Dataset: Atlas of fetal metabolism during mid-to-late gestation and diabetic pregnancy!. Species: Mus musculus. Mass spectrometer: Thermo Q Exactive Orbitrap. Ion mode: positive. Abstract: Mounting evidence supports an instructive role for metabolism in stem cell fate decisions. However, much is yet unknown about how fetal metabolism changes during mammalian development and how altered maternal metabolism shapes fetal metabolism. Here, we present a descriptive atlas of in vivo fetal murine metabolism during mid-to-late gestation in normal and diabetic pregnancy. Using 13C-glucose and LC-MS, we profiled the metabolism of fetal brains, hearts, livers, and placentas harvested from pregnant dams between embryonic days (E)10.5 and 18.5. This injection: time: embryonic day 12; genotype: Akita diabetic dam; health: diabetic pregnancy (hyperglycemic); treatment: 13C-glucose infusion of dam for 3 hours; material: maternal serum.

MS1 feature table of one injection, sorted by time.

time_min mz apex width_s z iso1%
23.26 614.5693 8.1e3 39 - -
23.26 338.8825 5.7e3 203 - -
23.32 212.1774 3.4e4 21 - -
23.32 130.0649 6.7e3 18 - -
23.44 295.9715 7.3e3 228 - -
23.44 85.0512 4.7e3 40 - -
23.56 147.1124 2.5e4 14 - -
23.56 212.0731 5.8e3 29 - -
23.56 392.9581 4.6e3 54 - -
23.56 217.0813 3.4e3 18 - -
23.62 270.3143 7.5e3 47 - -
23.62 145.9851 6.1e3 76 - -
23.62 151.0320 6.0e3 14 - -
23.62 298.3456 5.7e3 32 - -
23.62 642.6003 4.9e3 40 - -
23.62 390.9623 4.9e3 94 - -
23.62 213.1951 4.1e3 29 - -
23.62 251.0534 3.7e3 18 - -
23.62 445.1629 3.5e3 36 - -
23.74 212.1776 2.5e4 51 - -
23.74 171.1730 7.7e3 54 - -
23.74 103.9551 3.3e3 22 - -
23.80 178.9857 1.4e4 136 - -
23.80 180.9811 5.5e3 72 - -
23.80 81.0174 4.2e3 61 - -
23.80 251.1996 3.7e3 54 - -
23.86 242.2832 2.2e4 54 1 18
23.86 193.0013 2.0e4 129 - -
23.86 214.2521 1.9e4 61 - -
23.86 347.0153 1.1e4 76 - -
23.86 900.7970 7.2e3 115 - -
23.86 212.1080 6.5e3 22 - -
23.86 196.0123 4.3e3 36 - -
23.86 284.2845 3.7e3 33 - -
23.86 237.1848 3.4e3 18 - -
23.92 346.0189 1.7e4 105 - -
23.92 872.7669 9.7e3 83 1 68
23.92 194.9967 8.5e3 119 - -
23.92 200.9674 4.9e3 105 - -
23.92 495.9325 3.9e3 61 - -
23.92 355.2867 3.7e3 15 - -
23.92 192.1378 3.7e3 50 - -
23.98 874.7820 1.9e4 94 - -
23.98 902.8124 6.2e3 90 - -
24.04 212.1049 1.5e4 83 - -
24.04 212.1152 7.2e3 58 - -
24.04 234.0904 4.1e3 22 - -
24.10 346.0078 1.0e4 108 - -
24.10 901.8005 5.4e3 50 - -
24.10 922.7812 4.5e3 40 - -
24.17 209.0596 3.8e3 32 - -
24.17 513.9430 3.5e3 18 - -
24.17 193.1582 3.4e3 29 - -
24.22 876.7966 1.5e4 112 1 63
24.22 875.7856 1.2e4 112 - -
24.22 898.7808 5.3e3 62 - -
24.22 244.2624 4.9e3 22 - -
24.22 143.0699 4.0e3 58 - -
24.22 209.1936 4.0e3 51 - -
24.22 246.1691 4.0e3 32 - -
24.28 324.1426 3.4e3 18 - -
24.47 226.0970 4.4e3 119 - -
24.47 232.1899 3.7e3 47 - -
24.53 130.1587 3.8e3 15 - -
24.58 159.1014 3.8e3 50 - -
24.65 310.1998 3.7e3 25 - -
24.71 194.1535 6.0e3 50 - -
24.71 242.1742 4.0e3 50 - -
24.71 192.1377 3.7e3 15 - -
24.77 212.1151 1.0e4 18 - -
24.77 171.1198 5.8e3 94 - -
24.77 305.2504 3.6e3 61 - -
24.77 170.0809 3.6e3 25 - -
24.77 240.1347 3.5e3 29 - -
24.82 212.0720 9.9e3 54 - -
24.82 258.2782 6.0e3 50 - -
24.82 408.3666 4.2e3 133 - -
24.82 229.1258 3.8e3 29 - -
24.82 180.9811 3.6e3 22 - -
24.89 424.3612 4.7e3 72 - -
24.89 265.1652 4.4e3 90 - -
24.89 113.0961 4.2e3 25 - -
24.89 257.2209 4.2e3 83 - -
24.95 251.1995 4.6e3 39 - -
24.95 195.1374 4.3e3 79 - -
25.01 138.0546 4.1e3 61 - -
25.07 139.0750 4.9e3 231 - -
25.07 137.0957 4.9e3 245 - -
25.07 231.1581 4.4e3 83 - -
25.07 154.1221 4.0e3 61 - -
25.19 171.1062 5.2e3 28 - -
25.19 209.1936 4.6e3 102 - -
25.19 125.0959 4.3e3 130 - -
25.19 140.0702 3.8e3 68 - -
25.24 171.1198 7.0e3 50 - -
25.31 230.2470 6.6e4 39 1 15
25.31 212.1282 3.2e4 28 - -
25.31 212.1046 1.7e4 68 - -
25.31 91.0545 5.9e3 39 - -
25.31 239.2362 5.1e3 50 - -
25.31 225.1836 5.0e3 196 - -
25.31 215.1569 4.5e3 179 - -
25.31 241.2154 4.5e3 228 - -
25.31 344.0330 4.1e3 29 - -
25.36 304.2986 1.2e4 53 - -
25.36 409.2427 6.8e3 231 - -
25.36 370.1844 5.1e3 185 - -
25.36 196.1173 4.4e3 119 - -
25.36 159.0647 4.4e3 75 - -
25.42 212.0733 5.0e3 18 - -
25.42 327.0764 4.9e3 35 - -
25.42 247.2256 4.4e3 50 - -
25.48 223.1682 5.3e3 168 - -
25.54 226.1216 5.0e3 14 - -
25.54 209.0593 4.9e3 35 - -
25.54 211.0960 4.1e3 29 - -
25.54 226.0973 4.0e3 60 - -
25.60 309.3249 4.9e3 53 - -
25.60 138.0545 4.2e3 57 - -
25.66 242.2830 4.5e3 57 - -
25.72 202.2158 3.0e4 35 - -
25.72 341.2166 4.9e3 99 - -
25.78 212.1048 1.7e4 57 - -
25.78 138.0910 4.5e3 132 - -
25.78 242.1742 4.2e3 35 - -
25.78 137.0245 4.1e3 25 - -
25.78 366.2088 3.9e3 39 - -
25.83 228.2677 8.3e3 82 - -
25.83 171.1045 5.2e3 152 - -
25.83 241.1436 4.4e3 105 - -
25.83 127.1116 3.9e3 32 - -
25.89 210.1849 4.7e3 56 - -
25.89 175.1186 4.1e3 70 - -
25.89 258.2052 3.8e3 32 - -
26.01 212.1361 9.2e3 113 - -
26.01 215.1017 3.9e3 35 - -
26.07 247.2256 4.0e3 18 - -
26.13 171.1724 1.0e4 32 - -
26.13 171.1061 5.5e3 67 - -
26.19 194.1540 4.5e3 28 - -
26.19 152.0701 4.2e3 109 - -
26.25 174.1847 6.2e3 42 - -
26.25 214.2521 5.1e3 85 - -
26.25 187.2243 5.1e3 70 - -
26.25 188.1640 3.9e3 56 - -
26.25 265.1653 3.8e3 28 - -
26.30 200.2365 8.2e3 92 - -
26.30 185.0916 4.4e3 49 - -
26.30 231.1582 4.4e3 63 - -
26.36 214.2159 6.1e3 32 - -
26.42 171.1199 7.4e3 116 - -
26.42 213.1951 6.4e3 63 - -
26.42 159.1569 4.1e3 59 - -
26.42 305.2503 3.7e3 38 - -
26.48 158.1899 4.0e4 63 - -
26.48 245.2099 4.2e3 99 - -
26.54 212.1756 4.0e4 42 - -
26.54 239.2358 5.1e3 21 - -
26.54 229.1259 3.6e3 38 - -
26.59 186.2211 3.5e4 159 - -
26.59 243.1944 5.2e3 245 - -
26.59 129.1272 5.1e3 25 - -
26.59 468.3874 4.1e3 77 - -
26.59 239.0978 3.7e3 70 - -
26.65 215.1016 4.7e3 70 - -
26.65 452.3924 4.1e3 38 - -
26.71 212.0585 3.1e4 28 - -
26.71 91.0545 7.2e3 116 - -
26.71 526.4293 4.9e3 188 - -
26.77 327.0765 5.4e3 45 - -
26.77 318.9374 4.8e3 67 - -
26.77 410.1821 4.4e3 45 - -
26.77 140.0701 4.3e3 80 - -
26.83 81.0174 4.7e3 14 - -
26.83 138.0909 4.4e3 17 - -
26.83 226.1588 4.2e3 77 - -
26.94 171.1228 6.3e3 24 - -
26.94 171.0544 6.0e3 53 - -
26.94 110.0601 4.0e3 25 - -
27.00 239.1280 5.6e3 216 - -
27.00 209.1936 5.4e3 46 - -
27.06 212.1778 4.2e4 42 - -
27.06 209.0594 4.6e3 59 - -
27.12 188.1641 4.4e3 24 - -
27.18 265.1651 4.2e3 46 - -
27.23 251.1995 4.8e3 38 - -
27.23 155.0810 4.0e3 18 - -
27.47 215.1569 5.0e3 60 - -
27.59 216.2315 5.3e3 28 - -
27.82 212.1756 4.1e4 42 - -
